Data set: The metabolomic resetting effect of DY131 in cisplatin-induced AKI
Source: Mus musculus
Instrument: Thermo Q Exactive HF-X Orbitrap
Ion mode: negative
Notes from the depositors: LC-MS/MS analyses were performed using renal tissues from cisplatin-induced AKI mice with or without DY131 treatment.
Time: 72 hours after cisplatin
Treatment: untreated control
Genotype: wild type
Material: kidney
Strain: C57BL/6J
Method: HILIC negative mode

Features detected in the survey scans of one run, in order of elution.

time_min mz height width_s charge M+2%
0.11 278.987 3.9e4 21 - -
0.11 196.083 2.1e4 21 - -
0.11 191.107 2.0e4 6 - -
0.12 241.119 2.4e4 6 - -
0.12 210.008 1.9e4 20 - -
0.14 142.050 4.8e4 7 - -
0.17 169.061 1.7e4 11 - -
0.20 340.202 1.7e4 9 - -
0.24 173.081 2.1e4 13 - -
0.24 235.181 2.0e4 9 - -
0.24 213.185 1.8e4 7 - -
0.24 74.023 1.6e4 9 - -
0.25 180.041 1.8e4 10 - -
0.25 168.102 1.4e4 8 - -
0.27 338.964 2.1e4 10 - -
0.32 142.050 5.2e4 6 - -
0.35 221.066 2.9e4 11 - -
0.35 201.024 1.8e4 11 - -
0.35 128.900 1.4e4 7 - -
0.36 184.937 1.5e4 17 - -
0.38 90.009 7.4e4 5 - -
0.41 273.007 2.0e5 4 - -
0.47 80.964 2.6e5 5 - -
0.55 130.943 2.3e5 6 - -
0.56 100.932 1.7e5 6 - -
0.56 82.953 1.1e5 6 - -
0.59 378.135 2.1e5 3 - -
0.61 105.018 1.2e5 6 - -
0.62 185.117 2.3e5 4 - -
0.62 163.017 1.5e5 16 - -
0.64 616.361 2.6e5 3 - -
0.65 176.034 9.7e4 21 - -
0.68 73.028 1.9e5 42 - -
0.73 207.050 2.4e5 15 - -
0.73 399.274 1.8e5 4 - -
0.74 375.219 1.7e5 4 - -
0.74 166.993 1.5e5 15 - -
0.74 147.029 1.2e5 5 - -
0.74 401.290 1.1e5 8 - -
0.74 103.039 6.5e4 24 - -
0.76 109.941 1.1e5 17 - -
0.76 403.269 1.0e5 6 - -
0.76 178.050 7.0e4 7 - -
0.77 135.044 2.0e5 20 - -
0.79 249.185 2.6e5 4 - -
0.79 102.018 2.5e5 5 - -
0.79 496.246 1.5e5 8 - -
0.79 167.979 1.4e5 4 - -
0.80 213.185 1.8e5 3 - -
0.80 96.959 1.6e5 31 - -
0.80 139.937 1.4e5 18 - -
0.80 155.960 1.1e5 24 - -
0.80 149.985 7.9e4 13 - -
0.80 195.007 5.5e4 5 - -
0.82 152.985 2.3e5 4 - -
0.82 262.112 1.9e5 3 - -
0.82 160.039 1.2e5 5 - -
0.82 162.019 4.8e4 9 - -
0.83 111.019 1.7e5 8 - -
0.83 164.985 1.4e5 9 - -
0.83 476.278 1.3e5 9 1 -
0.83 867.592 1.2e5 12 - -
0.83 116.034 1.0e5 34 - -
0.83 188.019 9.2e4 6 - -
0.83 191.055 7.5e4 5 - -
0.83 312.171 5.4e4 30 - -
0.85 183.138 1.9e5 5 - -
0.85 264.000 1.6e5 6 - -
0.86 155.107 1.8e5 5 - -
0.86 169.123 1.5e5 6 - -
0.86 225.007 1.5e5 6 - -
0.86 179.996 5.9e4 9 - -
0.86 94.029 5.1e4 10 - -
0.86 188.953 4.7e4 6 - -
0.86 193.008 2.9e4 9 - -
0.88 225.149 1.1e5 5 - -
0.88 172.024 9.4e4 8 - -
0.88 147.029 7.0e4 7 - -
0.88 92.024 5.3e4 9 - -
0.88 117.927 5.2e4 13 - -
0.88 204.050 4.9e4 5 - -
0.88 219.175 2.4e4 7 - -
0.89 144.029 1.8e5 9 - -
0.89 822.567 5.5e4 9 - -
0.89 76.969 4.0e4 12 - -
0.89 186.076 3.2e4 5 - -
0.89 348.964 2.5e4 5 - -
0.91 736.521 1.3e5 4 - -
0.91 338.981 7.0e4 6 - -
0.91 340.978 5.1e4 5 - -
0.91 430.241 4.2e4 5 - -
0.91 198.040 3.9e4 10 - -
0.91 347.963 3.8e4 7 - -
0.92 293.063 1.3e5 5 - -
0.92 195.174 6.9e4 5 - -
0.92 349.962 6.4e4 11 - -
0.92 105.018 5.7e4 10 - -
0.94 236.949 4.2e4 5 - -
0.95 845.609 1.1e5 25 - -
0.95 384.257 7.9e4 4 - -
0.95 274.923 5.6e4 6 - -
0.95 206.154 5.3e4 8 - -
0.97 243.992 2.2e5 4 - -
0.97 167.978 7.6e4 6 - -
0.97 483.116 7.5e4 8 - -
0.98 392.174 1.3e5 11 - -
0.98 239.030 1.1e5 5 - -
0.98 178.050 1.0e5 9 - -
1.00 408.169 1.6e5 3 - -
1.00 299.258 1.3e5 6 - -
1.00 165.091 1.3e5 13 - -
1.00 163.039 1.3e5 6 - -
1.00 216.014 8.5e4 4 - -
1.00 194.012 8.1e4 10 - -
1.00 228.990 4.4e4 16 - -
1.01 736.492 1.5e5 8 - -
1.01 750.542 1.5e5 23 - -
1.01 874.595 1.4e5 23 1 -
1.01 154.036 1.2e5 10 - -
1.01 236.105 1.0e5 7 - -
1.01 221.154 8.7e4 7 - -
1.01 199.133 8.2e4 10 - -
1.01 137.096 7.6e4 7 - -
1.01 100.003 7.6e4 15 - -
1.01 201.025 4.9e4 10 - -
1.01 326.187 4.8e4 19 - -
1.03 309.170 2.6e5 5 - -
1.03 294.207 1.8e5 7 - -
1.03 271.227 1.7e5 10 - -
1.03 256.065 1.4e5 5 - -
1.03 269.211 1.3e5 5 - -
1.03 267.196 1.1e5 5 - -
1.03 320.081 8.9e4 18 - -
1.03 891.593 8.2e4 17 - -
1.03 360.149 7.0e4 5 - -
1.03 714.508 5.3e4 8 - -
1.04 185.117 2.2e5 7 - -
1.04 792.580 2.1e5 19 - -
1.04 228.033 1.7e5 7 - -
1.04 277.122 1.4e5 6 - -
1.04 150.022 1.2e5 6 - -
1.04 719.486 1.1e5 6 - -
1.04 264.091 7.9e4 14 - -
1.04 127.002 7.9e4 13 - -
1.04 156.000 7.5e4 20 - -
1.04 229.944 7.0e4 5 - -
1.04 187.096 4.3e4 15 - -
1.06 888.575 1.4e5 14 - -
1.06 220.046 1.0e5 12 - -
1.06 350.215 3.5e4 7 - -
1.06 191.019 3.4e4 5 - -
1.07 848.581 1.3e5 12 1 -
1.07 483.096 4.7e4 6 - -
1.09 869.609 2.1e5 19 - -
1.09 890.590 1.9e5 16 - -
1.09 254.049 1.6e5 11 - -
1.09 153.018 1.0e5 12 - -
1.09 824.579 6.6e4 30 - -
1.09 836.582 5.8e4 14 - -
1.09 127.014 5.0e4 6 - -
1.09 130.930 4.7e4 8 - -
1.09 158.060 3.8e4 6 - -
1.09 193.008 3.6e4 9 - -
1.10 889.579 7.0e4 16 - -
1.10 827.599 4.9e4 16 - -
1.12 159.065 9.3e4 8 - -
1.12 93.008 4.5e4 8 - -
1.13 112.050 2.1e5 19 - -
1.13 226.908 3.5e4 5 - -
1.13 197.989 3.4e4 5 - -
1.15 223.081 1.5e5 5 - -
1.15 97.039 1.1e5 14 - -
1.15 826.594 9.0e4 16 - -
1.15 894.616 8.8e4 22 - -
1.15 227.128 8.3e4 8 - -
1.15 130.022 5.1e4 7 - -
1.15 339.199 3.8e4 12 - -
1.16 248.079 7.4e4 15 - -
1.16 156.990 7.2e4 11 - -
1.16 234.933 4.6e4 10 - -
1.18 163.006 1.3e5 5 - -
1.18 161.044 1.1e5 23 - -
1.18 144.065 8.6e4 5 - -
1.18 183.102 7.9e4 14 - -
1.18 455.068 4.6e4 5 - -
1.19 206.048 1.8e5 10 - -
1.19 263.023 1.4e5 6 - -
1.19 166.993 1.4e5 101 - -
1.19 229.028 1.1e5 8 - -
1.19 190.035 6.9e4 21 - -
1.19 202.050 6.5e4 11 - -
1.19 181.086 3.1e4 7 - -
1.21 247.002 8.4e4 5 - -
1.21 182.012 5.7e4 5 - -
1.21 132.995 5.6e4 10 - -
1.21 81.952 3.5e4 13 - -
1.21 825.582 3.3e4 6 - -
1.21 605.405 2.3e4 6 - -
1.21 329.117 2.2e4 4 - -
1.22 161.008 1.4e5 11 - -
1.22 174.016 1.1e5 6 - -
1.22 227.014 4.2e4 5 - -
1.22 169.086 3.6e4 9 - -
1.22 158.911 2.5e4 5 - -
1.24 483.116 3.8e4 7 - -
1.24 225.149 3.6e4 8 - -
1.24 509.288 2.9e4 15 - -
1.25 179.996 9.4e4 42 - -
1.25 194.989 8.3e4 10 - -
1.27 211.071 1.4e5 5 - -
1.27 156.969 1.0e5 5 - -
1.27 557.288 4.7e4 16 - -
1.28 96.959 9.4e4 10 - -
1.28 114.026 8.0e4 6 - -
1.28 103.980 5.9e4 8 - -
1.28 232.028 5.0e4 5 - -
1.30 202.995 9.3e4 14 - -
1.30 160.039 6.6e4 6 - -
1.30 191.019 4.0e4 9 - -
1.31 308.970 2.5e5 10 - -
1.31 310.967 2.4e5 9 - -
1.33 214.017 1.2e5 7 - -
1.33 121.991 1.2e5 11 - -
1.35 105.018 7.2e4 51 - -
1.36 344.946 2.6e5 8 - -
1.36 348.940 1.5e5 9 - -
1.36 238.075 1.1e5 12 - -
1.36 100.003 5.7e4 11 - -
1.38 136.942 1.6e5 92 - -
1.38 920.610 9.8e4 5 - -
1.38 245.029 7.4e4 4 - -
1.39 110.698 2.4e5 5 - -
1.39 768.544 1.4e5 11 - -
1.39 127.039 8.5e4 8 - -
1.43 838.559 6.5e4 13 - -
1.45 278.106 2.0e5 16 - -
1.45 867.590 1.7e5 34 - -
1.45 144.065 5.6e4 6 - -
1.45 185.081 4.6e4 9 - -
1.47 892.609 2.1e5 25 - -
1.47 166.050 1.8e5 18 - -
1.47 826.595 8.1e4 12 - -
1.47 312.171 5.3e4 13 - -
1.48 409.081 1.2e5 7 - -
1.48 874.596 7.5e4 15 - -
1.48 250.144 4.7e4 9 - -
1.48 212.005 3.2e4 6 - -
1.50 179.055 2.0e5 21 - -
1.50 845.609 7.2e4 11 - -
1.50 531.271 4.6e4 4 - -
1.51 869.609 1.3e5 46 - -
1.51 893.611 1.2e5 34 1 -
1.51 211.047 4.7e4 11 - -
1.51 823.567 4.6e4 6 - -
1.53 848.580 7.0e4 15 - -
1.54 776.559 6.9e4 5 - -
1.54 107.035 5.0e4 9 - -
1.59 181.086 8.0e4 14 - -
1.59 173.985 5.9e4 5 - -
1.59 531.272 4.8e4 24 - -
1.59 92.024 4.7e4 26 - -
1.59 222.043 3.5e4 8 - -
1.60 742.538 1.6e5 10 - -
1.60 277.059 1.5e5 6 - -
1.60 152.985 1.3e5 7 - -
1.60 293.175 1.2e5 10 - -
1.60 121.991 1.1e5 28 - -
1.60 509.288 8.3e4 30 - -
1.60 227.201 6.5e4 10 - -
1.60 208.008 5.4e4 16 - -
1.62 178.050 2.4e5 23 - -
1.62 175.024 2.0e5 15 - -
1.62 86.024 1.5e5 15 - -
1.62 213.016 1.2e5 10 - -
1.62 126.030 1.1e5 89 - -
1.62 154.036 9.7e4 56 - -
1.62 144.029 8.7e4 48 - -
1.62 187.133 7.3e4 12 - -
1.62 236.105 6.9e4 11 - -
1.62 720.496 6.3e4 5 - -
1.62 100.003 5.9e4 12 - -
1.62 415.098 5.8e4 6 - -
1.62 162.019 5.0e4 9 - -
1.63 736.493 2.1e5 10 - -
1.63 131.994 1.7e5 63 - -
1.63 191.019 1.6e5 40 - -
1.63 351.056 7.8e4 6 - -
1.63 185.117 7.6e4 5 - -
1.63 258.153 6.0e4 4 - -
1.63 183.102 5.7e4 14 - -
1.63 259.191 5.5e4 4 - -
1.63 223.133 3.7e4 5 - -
1.65 145.013 2.6e5 41 - -
1.65 281.248 2.1e5 10 - -
1.65 327.181 1.0e5 13 - -
1.65 71.013 8.3e4 40 - -
1.65 303.232 7.6e4 8 - -
1.65 209.045 6.8e4 7 - -
1.65 219.014 6.3e4 6 - -
1.65 339.199 6.0e4 9 - -
1.65 253.217 5.7e4 10 - -
1.65 557.286 5.5e4 16 - -
1.65 201.112 4.5e4 9 - -
1.65 160.024 4.1e4 5 - -
1.65 280.236 3.9e4 8 - -
1.65 186.076 3.8e4 11 - -
1.65 78.918 3.7e4 14 - -
1.66 251.016 1.5e5 11 - -
1.66 188.071 1.4e5 7 - -
1.66 310.173 4.3e4 7 - -
1.66 215.013 4.3e4 15 - -
1.68 714.508 7.9e4 8 - -
1.69 281.051 8.2e4 6 - -
1.69 221.154 4.8e4 11 - -
1.72 908.565 5.5e4 10 1 -
1.74 103.980 6.6e4 61 - -
1.74 327.921 6.1e4 15 - -
1.74 329.919 4.8e4 12 - -
1.74 208.984 3.0e4 6 - -
1.75 199.133 5.1e4 11 - -
1.77 187.096 5.6e4 6 - -
1.77 170.008 3.8e4 7 - -
1.78 173.117 8.1e4 6 - -
1.78 838.559 7.3e4 22 - -
1.78 216.014 3.1e4 6 - -
1.80 822.565 1.0e5 62 1 -
1.80 760.491 8.8e4 14 - -
1.80 836.581 3.2e4 6 - -
1.80 248.041 3.1e4 8 - -
1.80 827.598 2.6e4 7 - -
1.80 158.910 2.4e4 25 - -
1.83 313.086 5.5e4 15 - -
1.83 185.117 3.2e4 13 - -
1.83 278.987 3.1e4 31 - -
1.83 224.059 2.7e4 5 - -
1.84 329.030 1.5e5 16 - -
1.84 331.078 8.0e4 5 - -
1.86 184.060 1.8e5 7 - -
1.86 272.060 1.1e5 15 - -
1.86 870.619 5.5e4 20 - -
1.86 90.026 3.1e4 35 - -
1.87 96.008 1.5e5 55 - -
1.87 133.049 9.7e4 20 - -
1.87 170.996 9.1e4 6 - -
1.87 94.029 9.0e4 12 - -
1.87 290.063 5.3e4 7 - -
1.87 839.564 4.5e4 22 - -
1.87 253.217 3.5e4 19 - -
1.87 185.986 2.9e4 5 - -
1.89 263.043 8.0e4 8 - -
1.90 109.941 5.9e4 26 - -
1.90 234.033 4.0e4 10 - -
1.90 233.154 3.2e4 6 - -
1.90 219.175 2.4e4 12 - -
1.92 187.036 2.5e5 8 - -
1.92 507.271 8.5e4 45 - -
1.92 826.594 5.5e4 22 - -
1.92 279.101 5.5e4 13 - -
1.92 160.039 4.3e4 25 - -
1.93 225.149 7.0e4 82 - -
1.93 130.930 3.7e4 19 - -
1.93 211.133 3.6e4 12 - -
1.93 174.011 2.7e4 10 - -
1.95 164.020 1.5e5 58 - -
1.95 100.003 5.6e4 18 - -
1.96 768.544 1.6e5 17 - -
1.96 194.012 3.2e4 13 - -
1.96 351.217 3.2e4 7 - -
1.98 242.175 2.2e5 10 - -
1.99 228.990 3.7e4 25 - -
1.99 326.187 3.5e4 30 - -
2.01 179.034 1.2e5 5 - -
2.01 97.039 1.0e5 39 - -
2.01 195.086 5.1e4 9 - -
2.01 197.031 3.3e4 7 - -
2.01 162.040 2.8e4 7 - -
2.02 112.050 2.1e5 35 - -
2.02 165.054 1.1e5 18 - -
2.02 393.049 4.6e4 11 - -
2.02 871.623 3.0e4 7 - -
2.02 268.130 3.0e4 12 - -
2.02 236.105 2.9e4 19 - -
2.04 843.594 1.6e5 45 - -
2.04 312.171 5.4e4 52 - -
2.04 508.276 2.9e4 13 - -
2.04 209.045 2.4e4 9 - -
2.04 183.102 2.4e4 5 - -
2.06 149.968 8.2e4 11 - -
2.07 867.590 1.1e5 15 - -
2.07 135.044 1.1e5 51 - -
2.07 116.034 9.0e4 85 - -
2.07 156.000 6.9e4 24 - -
2.07 437.075 3.4e4 10 - -
2.07 158.081 3.1e4 8 - -
2.09 213.112 5.9e4 18 - -
2.09 787.512 5.6e4 9 - -
2.09 81.952 3.6e4 9 - -
2.09 215.001 2.8e4 8 - -
2.10 197.005 8.3e4 6 - -
2.10 241.012 7.9e4 11 - -
